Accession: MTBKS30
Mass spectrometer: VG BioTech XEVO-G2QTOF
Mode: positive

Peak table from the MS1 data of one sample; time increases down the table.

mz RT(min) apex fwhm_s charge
130.005 13.54 2.2e2 13 -
145.928 13.55 3.3e2 19 -
183.983 13.55 1.6e2 5 -
107.949 13.58 2.6e2 8 -
128.973 13.58 1.4e2 4 -
161.966 13.59 1.4e2 5 -
145.934 13.61 1.7e2 4 -
156.960 13.61 1.4e2 5 -
96.957 13.61 2.2e2 8 -
140.993 13.61 1.4e2 6 -
139.963 13.62 6.0e2 25 -
258.880 13.62 1.9e2 6 -
160.963 13.62 1.6e2 3 -
96.964 13.63 2.1e2 2 -
145.951 13.63 1.8e2 7 -
161.969 13.64 1.8e2 8 -
154.989 13.65 1.8e2 3 -
169.975 13.65 1.5e2 3 -
142.960 13.65 5.3e2 31 -
128.954 13.65 5.3e2 2 -
137.964 13.65 1.5e2 3 -
130.009 13.65 1.3e2 2 -
258.885 13.66 2.9e2 4 -
184.959 13.66 1.6e2 4 -
154.963 13.67 1.5e2 3 -
89.939 13.67 1.3e2 3 -
187.960 13.67 2.5e2 4 -
164.944 13.67 2.3e2 4 -
187.968 13.68 1.4e2 3 -
182.963 13.68 2.3e2 2 -
154.992 13.68 1.9e2 5 -
180.991 13.69 1.5e2 4 -
303.884 13.70 1.5e2 3 -
154.988 13.73 1.3e2 3 -
107.950 13.74 3.6e2 2 -
146.933 13.74 2.2e2 4 -
182.954 13.74 1.7e2 4 -
172.977 13.74 1.5e2 3 -
154.967 13.74 2.7e2 6 -
156.969 13.75 2.4e2 2 -
184.987 13.75 1.8e2 1 -
158.001 13.75 3.4e2 8 -
136.953 13.75 3.2e2 6 -
146.938 13.75 2.9e2 2 -
187.963 13.75 2.0e2 4 -
186.981 13.75 1.7e2 3 -
154.991 13.75 1.4e2 2 -
96.962 13.76 2.4e2 5 -
100.932 13.76 1.8e2 3 -
117.940 13.76 1.2e2 6 -
171.991 13.77 2.0e2 3 -
263.867 13.77 1.5e2 4 -
143.960 13.78 5.8e2 2 -
164.945 13.78 2.6e2 4 -
96.960 13.78 1.7e2 7 -
140.993 13.78 1.3e2 3 -
119.940 13.79 1.3e2 3 -
287.888 13.79 1.2e2 1 -
159.967 13.79 7.0e2 34 -
164.949 13.79 2.6e2 17 -
241.883 13.79 1.7e2 8 -
235.869 13.79 1.3e2 1 -
145.954 13.80 1.9e2 3 -
276.898 13.80 1.8e2 4 -
184.986 13.81 3.0e2 3 -
130.007 13.81 2.7e2 3 -
182.962 13.81 2.2e2 5 -
187.960 13.81 2.0e2 4 -
139.965 13.82 3.7e2 3 -
147.929 13.83 1.8e2 1 -
171.995 13.83 1.3e2 2 -
163.940 13.88 5.1e2 28 -
186.984 13.88 2.0e2 6 -
154.987 13.88 1.5e2 5 -
143.958 13.89 4.7e2 7 -
235.866 13.89 1.4e2 3 -
117.939 13.90 1.3e2 5 -
184.981 13.91 2.6e2 3 -
154.966 13.91 1.6e2 9 -
97.969 13.92 4.1e2 9 -
156.966 13.92 2.0e2 9 -
164.942 13.92 1.6e2 3 -
145.956 13.93 1.5e2 4 -
235.868 13.93 1.4e2 1 -
149.932 13.93 1.4e2 2 -
172.977 13.93 1.3e2 9 -
107.953 13.94 2.1e2 3 -
116.946 13.94 1.2e2 4 -
161.970 13.95 2.9e2 5 -
154.969 13.95 1.9e2 6 -
140.994 13.96 1.4e2 3 -
147.934 13.96 1.3e2 2 -
264.880 13.96 1.3e2 3 -
145.956 13.97 1.3e2 3 -
100.931 13.97 1.6e2 2 -
258.882 13.97 1.5e2 5 -
182.967 13.97 1.3e2 3 -
130.005 13.98 1.5e2 5 -
223.065 13.98 1.3e2 2 -
136.953 13.99 5.9e2 12 -
107.949 13.99 3.2e2 4 -
131.970 13.99 1.5e2 2 -
171.991 13.99 1.4e2 3 -
156.963 13.99 1.7e2 3 -
235.870 13.99 1.4e2 4 -
187.958 14.04 2.2e2 5 -
154.965 14.04 2.0e2 2 -
235.867 14.04 1.4e2 4 -
130.009 14.04 1.4e2 6 -
145.929 14.05 3.6e2 9 -
241.880 14.05 1.6e2 6 -
153.127 14.06 1.4e2 3 -
107.950 14.06 3.2e2 4 -
156.965 14.06 2.2e2 1 -
171.994 14.06 1.4e2 2 -
112.957 14.07 1.3e2 1 -
258.888 14.07 1.6e2 3 -
186.978 14.07 1.4e2 2 -
97.968 14.08 3.2e2 5 -
145.958 14.08 1.3e2 2 -
139.961 14.09 3.6e2 5 -
146.931 14.10 2.1e2 3 -
223.064 14.12 1.6e2 2 -
131.927 14.12 1.4e2 2 -
142.958 14.12 3.8e2 3 -
96.958 14.13 1.8e2 6 -
146.936 14.14 4.7e2 5 -
139.963 14.15 3.8e2 7 -
164.951 14.15 1.7e2 8 -
145.953 14.15 1.6e2 3 -
97.967 14.15 2.5e2 4 -
142.964 14.15 1.5e2 4 -
158.004 14.18 2.7e2 4 -
156.964 14.19 1.8e2 4 -
106.990 14.19 1.4e2 6 -
187.961 14.19 2.1e2 2 -
159.969 14.20 5.0e2 4 -
130.007 14.20 2.1e2 3 -
258.886 14.21 2.0e2 9 -
186.984 14.21 1.3e2 4 -
128.970 14.21 1.4e2 2 -
116.945 14.21 1.3e2 2 -
97.969 14.22 2.8e2 2 -
164.946 14.22 2.2e2 2 -
133.947 14.22 1.3e2 2 -
96.961 14.22 2.3e2 2 -
154.962 14.22 1.3e2 3 -
143.958 14.23 3.1e2 2 -
161.970 14.24 1.8e2 1 -
136.949 14.24 1.7e2 6 -
169.978 14.25 1.7e2 2 -
139.966 14.25 1.9e2 3 -
153.127 14.25 1.3e2 3 -
142.965 14.26 1.5e2 7 -
187.965 14.26 1.4e2 3 -
97.965 14.26 2.6e2 2 -
117.938 14.26 2.1e2 2 -
145.955 14.27 1.5e2 4 -
184.983 14.28 2.6e2 4 -
142.956 14.28 2.3e2 5 -
129.951 14.28 1.4e2 1 -
107.950 14.29 3.5e2 15 -
142.960 14.29 2.8e2 6 -
158.002 14.29 3.0e2 15 -
156.965 14.29 2.2e2 4 -
128.970 14.30 1.3e2 5 -
136.949 14.33 2.8e2 5 -
130.005 14.33 2.4e2 4 -
182.960 14.34 2.0e2 6 -
276.895 14.34 1.4e2 3 -
145.953 14.35 1.6e2 5 -
117.933 14.35 4.0e2 11 -
171.995 14.36 1.8e2 7 -
159.968 14.37 6.3e2 6 -
154.989 14.37 1.4e2 2 -
145.930 14.38 3.8e2 11 -
142.961 14.38 2.3e2 2 -
96.960 14.38 2.0e2 2 -
156.966 14.38 1.7e2 3 -
163.940 14.41 6.6e2 5 -
145.954 14.41 1.4e2 3 -
182.964 14.41 1.5e2 5 -
131.929 14.41 1.3e2 6 -
184.984 14.42 2.5e2 6 -
161.967 14.42 1.4e2 3 -
97.970 14.43 2.1e2 5 -
146.933 14.43 1.8e2 4 -
187.962 14.44 2.0e2 1 -
258.893 14.44 1.5e2 2 -
263.869 14.44 1.3e2 2 -
146.938 14.44 2.7e2 3 -
156.961 14.45 2.0e2 3 -
159.968 14.48 4.3e2 3 -
117.933 14.48 3.6e2 4 -
171.992 14.48 1.4e2 4 -
145.930 14.51 3.3e2 6 -
107.952 14.51 2.3e2 2 -
96.963 14.51 1.6e2 4 -
182.961 14.52 2.2e2 1 -
145.954 14.52 2.0e2 3 -
